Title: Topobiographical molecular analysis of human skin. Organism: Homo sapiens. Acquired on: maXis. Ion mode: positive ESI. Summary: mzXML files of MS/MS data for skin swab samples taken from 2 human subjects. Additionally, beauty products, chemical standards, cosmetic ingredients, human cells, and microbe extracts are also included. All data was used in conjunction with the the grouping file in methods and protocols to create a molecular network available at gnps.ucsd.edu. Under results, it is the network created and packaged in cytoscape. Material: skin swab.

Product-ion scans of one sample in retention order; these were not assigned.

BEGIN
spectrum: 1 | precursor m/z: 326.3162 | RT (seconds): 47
mz	Relative intensity
95.086	7
109.102	4
123.121	6
137.132	5
187.168	5
249.260	5
267.268	21
268.275	6
285.279	100
286.283	9
303.289	21
304.297	5
END

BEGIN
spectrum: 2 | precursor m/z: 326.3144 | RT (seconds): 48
mz	Relative intensity
97.101	4
123.117	5
125.134	4
137.131	4
151.153	4
191.178	4
267.269	14
285.279	100
286.281	29
287.286	7
303.289	16
304.290	11
END

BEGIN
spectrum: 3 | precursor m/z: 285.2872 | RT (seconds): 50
mz	Relative intensity
103.074	100
109.100	54
117.093	57
131.109	34
135.116	42
137.132	37
139.119	42
145.122	74
157.117	39
159.138	46
181.157	41
201.186	39
205.180	32
209.194	48
215.198	70
247.238	49
265.255	66
283.278	29
END

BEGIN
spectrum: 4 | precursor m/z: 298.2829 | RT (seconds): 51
mz	Relative intensity
95.085	5
109.101	4
123.116	8
125.133	7
239.239	19
240.254	6
257.249	100
258.251	34
275.256	18
276.260	5
END

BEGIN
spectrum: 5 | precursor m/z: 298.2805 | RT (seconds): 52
mz	Relative intensity
109.102	5
123.118	5
127.149	4
137.133	4
151.149	6
239.235	17
240.241	5
257.248	100
258.252	24
275.258	31
END

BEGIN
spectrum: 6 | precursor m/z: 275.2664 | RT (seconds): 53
mz	Relative intensity
97.063	10
111.062	6
115.072	6
117.089	5
143.108	5
149.110	5
159.135	6
167.148	5
167.998	5
181.165	5
187.175	5
191.160	5
201.188	11
219.063	6
229.965	6
257.247	100
258.256	14
259.255	7
END

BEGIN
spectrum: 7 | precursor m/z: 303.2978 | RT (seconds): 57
mz	Relative intensity
113.060	9
121.102	9
131.102	11
137.062	9
138.133	10
139.024	9
143.105	9
153.127	9
205.185	9
241.216	10
243.113	11
262.938	10
263.032	11
268.138	9
284.264	9
285.277	100
286.242	10
286.285	41
END

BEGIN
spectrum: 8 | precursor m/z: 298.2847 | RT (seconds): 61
mz	Relative intensity
103.075	7
109.100	4
221.223	5
239.237	14
257.247	100
258.251	16
275.257	20
276.260	5
END

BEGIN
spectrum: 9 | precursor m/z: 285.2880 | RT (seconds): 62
mz	Relative intensity
103.075	100
109.100	28
111.116	66
117.092	35
121.101	27
125.095	50
125.134	28
131.108	31
135.118	38
149.131	51
159.140	44
173.153	30
181.158	28
187.171	40
191.178	33
201.183	43
215.198	27
247.242	71
END

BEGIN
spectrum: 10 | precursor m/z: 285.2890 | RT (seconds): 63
mz	Relative intensity
101.058	21
103.075	51
109.102	23
111.116	38
117.092	100
125.095	36
131.105	25
135.118	26
145.120	21
149.132	20
159.141	28
167.142	27
181.158	51
191.178	19
201.182	36
229.220	24
247.241	26
248.241	32
END

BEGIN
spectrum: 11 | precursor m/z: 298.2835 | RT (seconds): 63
mz	Relative intensity
95.085	5
103.075	10
109.101	5
111.116	5
117.091	6
123.115	5
131.106	4
177.164	4
239.238	19
257.247	100
258.250	24
275.259	43
276.258	9
END

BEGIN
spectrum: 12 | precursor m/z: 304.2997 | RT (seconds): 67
mz	Relative intensity
103.077	7
127.075	8
133.095	8
139.109	9
143.131	7
159.140	12
167.143	12
181.156	8
185.158	9
189.049	9
191.171	8
201.185	9
213.191	8
215.204	14
225.184	8
267.265	8
285.280	100
286.284	31
END

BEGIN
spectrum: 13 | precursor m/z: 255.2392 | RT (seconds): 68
mz	Relative intensity
101.060	27
103.075	100
107.087	26
111.116	38
117.091	51
131.106	46
135.114	59
139.110	35
145.124	23
157.124	30
159.136	23
173.152	37
181.162	33
186.947	21
191.170	35
201.183	24
213.920	23
215.197	26
END

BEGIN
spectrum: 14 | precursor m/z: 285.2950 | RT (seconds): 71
mz	Relative intensity
97.099	39
103.076	58
109.097	52
111.081	51
117.091	52
121.102	40
125.100	47
135.116	49
139.115	36
145.124	42
149.134	88
159.138	64
167.142	44
173.156	49
201.184	62
215.195	100
229.213	51
243.233	47
END

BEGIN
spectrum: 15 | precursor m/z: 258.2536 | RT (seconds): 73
mz	Relative intensity
95.088	44
97.105	21
103.076	100
117.089	48
121.103	27
125.097	45
131.106	44
135.118	24
139.146	18
145.122	32
149.129	40
159.140	34
167.141	35
173.154	41
187.171	24
201.183	44
237.223	41
258.251	96
END

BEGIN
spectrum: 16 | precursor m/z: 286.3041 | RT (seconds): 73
mz	Relative intensity
95.089	33
103.075	100
111.119	70
117.092	52
125.127	38
131.104	61
135.118	40
139.112	67
153.127	29
177.169	53
181.158	39
187.170	38
201.185	62
215.201	39
229.219	57
247.242	38
261.245	32
265.250	41
END

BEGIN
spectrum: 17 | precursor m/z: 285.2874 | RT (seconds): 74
mz	Relative intensity
93.070	25
103.075	100
111.079	51
117.091	54
121.101	30
123.114	28
125.097	44
131.108	56
135.116	55
137.132	34
139.113	29
145.121	25
173.154	23
177.164	59
201.186	53
205.184	27
215.200	26
247.241	43
END

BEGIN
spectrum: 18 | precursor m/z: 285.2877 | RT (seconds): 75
mz	Relative intensity
103.074	91
107.085	51
109.101	45
111.080	36
117.091	100
121.101	38
123.117	40
125.094	51
131.108	58
135.116	64
139.111	76
149.132	42
159.138	75
173.155	60
187.168	74
215.200	47
219.197	44
248.243	36
END

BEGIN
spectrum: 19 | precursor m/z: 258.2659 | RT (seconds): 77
mz	Relative intensity
97.101	26
101.060	28
103.076	100
109.101	45
117.090	52
121.100	32
125.097	29
129.091	27
131.107	29
135.116	33
139.111	44
145.119	32
153.130	30
159.139	27
173.153	27
187.172	37
201.185	36
219.210	26
END

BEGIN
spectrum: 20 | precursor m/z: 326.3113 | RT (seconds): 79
mz	Relative intensity
103.076	5
111.117	4
123.118	4
125.134	6
267.268	18
268.273	5
285.279	100
286.283	27
303.289	19
END

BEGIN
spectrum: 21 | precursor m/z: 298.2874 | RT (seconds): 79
mz	Relative intensity
109.100	5
201.184	5
239.238	11
257.247	100
258.250	20
275.259	30
276.263	6
END

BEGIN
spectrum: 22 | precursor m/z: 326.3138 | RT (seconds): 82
mz	Relative intensity
109.104	4
267.267	22
268.270	5
285.279	100
286.281	20
303.288	19
END

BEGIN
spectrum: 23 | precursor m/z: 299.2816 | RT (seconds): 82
mz	Relative intensity
95.085	5
239.237	14
257.247	100
258.251	36
275.258	22
276.264	4
END

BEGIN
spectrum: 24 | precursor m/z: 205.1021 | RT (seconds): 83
mz	Relative intensity
115.059	12
118.063	9
121.065	6
130.065	11
132.080	20
142.955	6
143.076	10
144.084	10
145.087	6
146.060	37
157.993	7
163.938	6
172.107	6
180.021	7
181.953	10
187.105	7
188.070	100
189.072	23
END

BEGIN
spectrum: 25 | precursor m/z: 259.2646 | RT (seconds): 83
mz	Relative intensity
95.083	8
103.076	47
115.077	10
117.090	9
125.137	7
131.106	14
149.134	6
151.115	7
153.127	8
159.136	11
167.145	11
173.150	9
187.169	11
199.178	6
201.184	21
205.179	7
216.205	9
257.247	100
END

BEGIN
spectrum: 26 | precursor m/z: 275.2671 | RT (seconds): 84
mz	Relative intensity
103.076	15
109.105	7
117.086	9
125.101	8
127.148	8
131.109	8
140.121	6
145.117	10
151.073	7
174.001	8
177.158	7
181.155	9
195.169	6
237.218	14
257.248	100
258.248	32
258.313	8
259.157	8
END

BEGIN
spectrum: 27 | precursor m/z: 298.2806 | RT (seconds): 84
mz	Relative intensity
109.102	5
123.115	4
239.236	17
257.248	100
258.251	16
275.258	30
276.261	5
END

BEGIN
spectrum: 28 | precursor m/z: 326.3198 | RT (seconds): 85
mz	Relative intensity
103.075	6
109.099	5
111.117	6
123.114	4
137.132	4
249.261	6
267.269	19
268.271	5
285.280	100
286.282	30
287.287	4
303.290	24
304.294	7
END

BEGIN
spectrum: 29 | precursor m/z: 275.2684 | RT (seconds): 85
mz	Relative intensity
103.075	6
107.086	6
109.098	6
117.092	7
119.082	6
123.119	8
125.092	6
135.117	7
142.069	7
145.122	8
153.123	6
163.147	6
173.139	6
186.125	6
189.011	6
256.889	6
257.247	100
258.249	19
END

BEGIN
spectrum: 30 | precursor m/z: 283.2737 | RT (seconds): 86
mz	Relative intensity
95.085	78
101.062	61
103.074	96
117.089	54
123.118	63
125.096	100
131.108	87
135.117	61
143.107	66
149.128	84
151.151	49
153.124	64
163.145	48
177.166	67
191.179	64
201.184	57
219.195	52
233.215	67
END

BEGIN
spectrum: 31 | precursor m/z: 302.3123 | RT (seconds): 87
mz	Relative intensity
154.136	8
164.149	9
181.156	7
186.934	8
187.159	8
223.181	9
247.239	12
257.036	8
258.253	6
259.250	8
276.259	12
277.273	5
285.278	100
END

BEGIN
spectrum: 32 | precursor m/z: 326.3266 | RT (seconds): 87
mz	Relative intensity
109.103	5
111.116	4
123.116	7
247.248	5
267.268	12
285.279	100
286.283	19
303.288	24
304.293	5
END

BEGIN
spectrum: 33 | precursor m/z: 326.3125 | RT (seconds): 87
mz	Relative intensity
123.117	5
267.267	19
268.272	6
285.279	100
286.282	20
303.289	25
END

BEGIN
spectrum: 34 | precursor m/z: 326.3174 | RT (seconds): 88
mz	Relative intensity
103.075	7
267.268	15
285.279	100
286.281	26
303.288	23
304.294	7
END

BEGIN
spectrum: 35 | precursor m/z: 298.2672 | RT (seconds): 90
mz	Relative intensity
103.076	5
131.105	4
201.184	4
239.236	20
257.247	100
258.251	22
259.255	4
275.257	27
276.262	8
END

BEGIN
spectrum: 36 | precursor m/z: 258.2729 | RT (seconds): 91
mz	Relative intensity
95.085	30
101.061	32
103.075	100
111.080	40
117.091	41
121.102	45
129.090	30
131.107	48
135.117	53
145.121	43
149.130	39
153.127	27
159.137	33
173.151	48
187.170	63
215.205	28
219.211	45
237.226	33
END

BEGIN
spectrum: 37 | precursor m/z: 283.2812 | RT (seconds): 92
mz	Relative intensity
95.087	78
97.063	62
103.076	75
109.102	62
111.079	68
121.099	65
123.118	62
131.105	72
135.115	68
139.115	53
149.132	93
177.162	77
201.184	95
215.200	68
230.221	72
243.229	100
247.246	67
265.250	62
END

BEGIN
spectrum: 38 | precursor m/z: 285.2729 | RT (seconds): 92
mz	Relative intensity
103.072	88
111.116	53
113.059	48
117.091	100
123.114	49
125.096	69
135.115	65
149.131	78
163.145	65
173.151	53
187.168	70
191.180	70
195.167	48
215.195	49
229.218	82
247.241	52
265.254	70
268.265	49
END

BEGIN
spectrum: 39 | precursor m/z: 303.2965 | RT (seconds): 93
mz	Relative intensity
97.061	9
113.061	15
137.061	13
167.143	8
173.157	8
195.096	10
213.194	8
215.196	13
229.213	8
239.881	8
244.917	9
259.253	8
260.257	7
263.907	5
285.278	100
286.283	10
301.171	7
END

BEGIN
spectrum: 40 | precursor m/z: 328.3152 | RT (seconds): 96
mz	Relative intensity
103.075	7
109.099	7
111.121	4
125.059	4
151.146	5
174.161	4
195.180	4
201.193	4
215.201	7
233.105	4
250.263	7
267.269	19
268.270	9
285.279	100
286.282	29
287.284	10
303.288	22
END

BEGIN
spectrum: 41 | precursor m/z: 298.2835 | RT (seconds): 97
mz	Relative intensity
117.091	4
239.236	25
240.238	6
257.248	100
258.251	22
275.257	22
276.260	4
END

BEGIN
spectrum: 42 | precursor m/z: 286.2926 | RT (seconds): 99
mz	Relative intensity
95.083	86
103.075	56
112.085	67
117.089	88
125.094	88
126.141	58
135.116	81
163.149	100
164.075	65
171.141	60
173.155	79
181.168	60
201.190	98
215.201	84
216.200	56
247.241	86
261.055	56
263.121	56
END

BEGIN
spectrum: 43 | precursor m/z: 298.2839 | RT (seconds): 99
mz	Relative intensity
95.085	6
109.101	6
117.090	10
123.115	5
221.229	4
239.235	21
257.248	100
258.251	28
275.257	15
276.264	5
END

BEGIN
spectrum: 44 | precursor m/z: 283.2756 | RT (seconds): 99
mz	Relative intensity
103.074	69
121.100	52
125.095	100
135.115	98
153.125	53
167.142	74
171.139	45
173.156	57
177.161	98
191.169	81
195.174	67
201.190	64
205.184	53
229.213	78
233.220	67
243.229	53
247.240	47
265.253	64
END

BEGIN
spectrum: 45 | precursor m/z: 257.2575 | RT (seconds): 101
mz	Relative intensity
103.075	71
109.101	26
115.075	28
117.091	77
121.100	41
123.118	41
125.094	37
131.107	37
135.117	68
139.114	48
153.127	83
159.139	39
173.153	30
174.159	31
187.169	100
191.163	41
201.184	33
219.212	29
END

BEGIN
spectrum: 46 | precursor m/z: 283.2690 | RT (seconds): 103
mz	Relative intensity
95.085	31
103.076	100
109.103	32
121.103	32
125.095	27
129.092	39
131.104	29
136.121	30
140.116	29
149.132	43
153.126	54
153.168	23
159.136	46
167.142	35
191.180	24
201.184	28
229.213	36
247.242	48
END

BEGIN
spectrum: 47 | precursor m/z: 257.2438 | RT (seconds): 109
mz	Relative intensity
103.076	25
107.083	6
109.100	6
117.092	21
121.102	13
139.112	11
159.137	8
163.079	5
163.150	6
167.140	6
173.152	6
188.170	8
201.183	6
205.189	6
215.202	7
219.191	11
255.118	5
257.247	100
END

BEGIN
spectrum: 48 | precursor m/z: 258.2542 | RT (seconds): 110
mz	Relative intensity
103.075	89
104.062	22
109.101	46
117.094	36
126.106	21
131.106	24
135.115	42
149.133	28
159.141	25
163.073	20
167.144	36
173.151	78
187.169	50
201.187	38
219.209	40
220.205	24
237.218	29
258.251	100
END

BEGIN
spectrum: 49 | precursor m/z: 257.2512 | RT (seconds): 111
mz	Relative intensity
95.085	48
97.064	32
103.074	100
109.101	64
111.079	29
117.091	40
121.101	31
123.116	22
125.096	55
131.108	34
139.111	33
145.120	22
149.130	36
159.136	21
163.150	25
173.153	19
187.171	36
201.185	36
END

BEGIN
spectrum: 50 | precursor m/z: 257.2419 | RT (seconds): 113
mz	Relative intensity
95.086	58
97.102	48
103.074	85
111.078	49
117.090	52
121.101	60
123.117	45
125.095	56
131.108	94
135.117	47
145.119	58
149.135	58
153.124	100
173.152	47
174.159	47
187.171	52
201.185	64
219.208	48
END

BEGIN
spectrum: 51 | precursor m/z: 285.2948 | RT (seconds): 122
mz	Relative intensity
95.084	36
97.063	37
101.061	41
103.075	100
109.102	42
117.091	67
121.104	53
125.095	42
139.113	55
145.122	51
153.126	36
159.136	37
163.148	41
177.166	51
187.168	45
201.184	36
247.239	54
265.252	37
END

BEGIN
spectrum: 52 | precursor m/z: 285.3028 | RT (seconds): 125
mz	Relative intensity
99.079	53
103.075	92
115.077	45
117.090	100
122.101	45
125.095	73
135.117	76
167.181	55
173.156	100
181.159	49
191.181	57
191.204	53
195.175	73
215.199	80
229.217	67
265.160	59
265.252	55
274.965	47
END

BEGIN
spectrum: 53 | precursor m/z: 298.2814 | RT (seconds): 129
mz	Relative intensity
95.083	7
97.100	5
103.077	6
109.102	7
125.132	6
137.131	5
177.112	5
239.237	15
257.247	100
258.252	19
275.258	26
END

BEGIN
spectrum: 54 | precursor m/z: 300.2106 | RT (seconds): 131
mz	Relative intensity
103.076	9
109.100	9
117.089	4
125.096	4
133.088	5
137.060	9
137.132	6
177.109	4
195.178	6
201.182	6
239.237	12
240.239	7
257.248	100
258.249	28
275.260	30
276.263	8
283.173	7
285.282	7
END

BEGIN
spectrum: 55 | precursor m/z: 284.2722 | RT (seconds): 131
mz	Relative intensity
95.084	36
101.058	39
103.077	36
111.117	64
117.091	48
125.130	47
127.043	47
129.093	39
135.116	42
139.110	38
149.131	100
163.147	55
167.144	55
177.170	41
192.181	38
215.199	38
243.233	61
282.275	52
END

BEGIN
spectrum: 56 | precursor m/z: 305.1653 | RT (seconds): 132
mz	Relative intensity
113.059	17
115.038	19
122.038	20
137.060	75
138.067	37
139.041	17
157.127	16
176.150	16
177.152	17
205.089	19
223.208	20
229.007	18
232.105	16
241.089	17
252.119	18
285.277	100
286.284	24
289.135	18
END

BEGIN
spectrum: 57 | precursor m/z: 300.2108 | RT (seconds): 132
mz	Relative intensity
95.086	7
103.075	10
109.101	6
123.115	6
124.121	7
133.083	8
137.058	7
215.200	6
239.237	14
257.247	100
258.250	26
259.250	6
275.257	25
276.258	14
277.076	4
283.176	16
285.279	5
298.184	5
END

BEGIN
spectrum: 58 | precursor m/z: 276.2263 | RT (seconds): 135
mz	Relative intensity
103.021	9
124.988	9
136.063	10
142.093	9
143.064	11
182.134	10
190.081	10
191.075	10
195.061	11
205.177	10
211.013	9
232.905	11
239.007	9
250.024	9
250.056	9
257.246	100
258.248	21
267.090	9
END

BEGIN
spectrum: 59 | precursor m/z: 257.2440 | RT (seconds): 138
mz	Relative intensity
101.062	50
103.076	100
117.091	45
121.100	59
131.104	50
139.110	58
145.121	76
149.134	34
151.078	35
151.146	34
153.124	45
159.136	47
177.158	46
187.167	62
201.186	49
207.145	35
219.210	41
255.229	69
END

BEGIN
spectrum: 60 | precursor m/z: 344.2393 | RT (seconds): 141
mz	Relative intensity
105.034	25
123.044	10
133.087	90
133.147	11
153.056	13
163.076	51
164.080	14
177.112	27
181.049	16
185.087	10
195.120	15
239.147	27
247.096	10
253.091	15
285.193	11
299.080	10
327.200	100
328.207	34
END

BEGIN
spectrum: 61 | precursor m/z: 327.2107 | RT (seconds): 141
mz	Relative intensity
103.072	7
117.093	8
133.085	12
136.078	5
137.131	5
163.145	9
165.162	5
168.147	5
173.155	5
177.114	14
261.248	5
265.254	6
267.270	30
285.278	100
286.282	21
303.288	38
304.288	9
311.295	5
END

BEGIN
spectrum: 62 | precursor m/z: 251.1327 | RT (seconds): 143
mz	Relative intensity
148.981	56
159.097	56
171.037	68
175.078	62
175.107	71
187.067	65
187.127	73
193.197	71
206.086	62
207.024	56
207.135	59
209.025	68
213.118	68
229.050	71
232.156	62
233.057	68
233.157	71
249.115	100
END

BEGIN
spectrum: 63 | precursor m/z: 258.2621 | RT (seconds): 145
mz	Relative intensity
96.090	37
103.077	100
111.043	52
111.117	43
117.092	60
121.103	38
125.099	42
131.106	38
149.020	38
153.127	38
159.139	57
163.084	40
187.172	78
188.173	78
195.176	38
215.198	40
221.092	40
256.294	45
END

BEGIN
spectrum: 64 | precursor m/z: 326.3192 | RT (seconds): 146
mz	Relative intensity
95.084	9
99.083	5
109.102	6
117.092	12
121.064	5
123.119	6
125.096	5
137.133	8
153.125	5
187.072	5
193.194	7
229.034	5
249.260	6
266.246	8
267.269	12
285.278	100
286.280	26
303.292	31
END

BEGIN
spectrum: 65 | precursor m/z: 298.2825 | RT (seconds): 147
mz	Relative intensity
95.085	6
111.081	4
117.090	5
149.133	7
159.132	4
187.170	4
215.152	4
239.237	19
240.243	7
257.247	100
258.251	22
275.258	31
276.263	10
281.184	4
289.269	5
END

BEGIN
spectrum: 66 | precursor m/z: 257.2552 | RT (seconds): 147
mz	Relative intensity
95.085	29
103.076	100
121.101	26
123.119	19
125.098	39
131.110	29
135.119	32
139.111	29
145.122	31
149.131	21
163.075	35
163.114	21
163.147	29
173.153	28
187.171	39
201.187	33
219.210	21
220.215	22
END

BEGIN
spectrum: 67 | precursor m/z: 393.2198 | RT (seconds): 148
mz	Relative intensity
97.966	28
113.131	29
125.059	31
149.024	100
167.035	81
174.996	29
177.109	29
181.081	31
194.079	46
208.102	37
209.078	50
209.118	28
226.020	31
250.090	35
327.846	34
328.155	31
377.326	29
391.182	32
END

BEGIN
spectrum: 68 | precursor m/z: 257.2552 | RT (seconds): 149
mz	Relative intensity
95.085	25
101.060	31
103.076	62
113.059	41
117.090	100
121.102	41
124.122	36
125.093	41
131.104	37
139.112	30
145.121	36
149.132	46
173.147	50
179.107	26
187.168	34
201.183	44
205.182	36
219.207	45
END

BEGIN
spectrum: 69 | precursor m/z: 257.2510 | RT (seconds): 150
mz	Relative intensity
95.086	41
97.101	53
103.076	100
117.093	53
122.102	38
131.105	38
135.116	38
145.124	39
159.138	46
163.149	51
164.152	35
177.163	53
187.168	51
191.175	37
201.186	47
219.209	33
223.133	36
237.221	42
END

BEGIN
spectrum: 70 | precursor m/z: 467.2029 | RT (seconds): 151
mz	Relative intensity
106.072	65
136.040	65
172.112	69
182.997	69
184.020	69
200.004	69
250.974	83
251.132	72
266.052	69
271.063	86
271.108	100
281.135	69
282.199	79
313.106	76
386.112	65
401.710	83
404.041	65
450.272	72
END

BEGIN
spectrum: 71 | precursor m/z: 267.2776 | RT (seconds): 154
mz	Relative intensity
95.086	46
103.039	50
109.100	75
119.086	41
137.133	62
142.964	39
151.044	52
153.096	48
161.062	41
163.140	38
171.050	41
189.097	41
209.110	50
213.092	45
249.112	96
250.075	41
250.117	91
265.141	100
END

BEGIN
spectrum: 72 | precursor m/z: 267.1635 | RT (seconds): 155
mz	Relative intensity
97.030	14
109.106	16
139.050	12
139.080	12
175.096	14
187.072	12
205.889	12
209.114	12
210.139	13
213.115	19
222.045	13
225.056	12
231.100	19
249.110	100
250.112	22
253.108	13
265.138	20
265.258	15
END

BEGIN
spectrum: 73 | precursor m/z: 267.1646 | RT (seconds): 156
mz	Relative intensity
95.083	29
109.065	15
109.102	23
119.049	16
123.117	23
127.074	26
157.085	20
167.106	16
173.055	15
189.102	17
213.117	17
221.116	16
231.118	30
231.209	15
249.112	100
249.150	27
252.176	17
265.144	20
END

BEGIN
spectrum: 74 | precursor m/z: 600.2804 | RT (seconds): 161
mz	Relative intensity
157.067	17
159.081	9
189.094	10
219.100	11
221.124	12
231.111	19
235.098	9
249.110	100
250.113	17
251.129	25
266.104	9
267.122	61
268.132	11
283.152	7
311.166	7
554.151	7
568.305	7
597.346	7
END
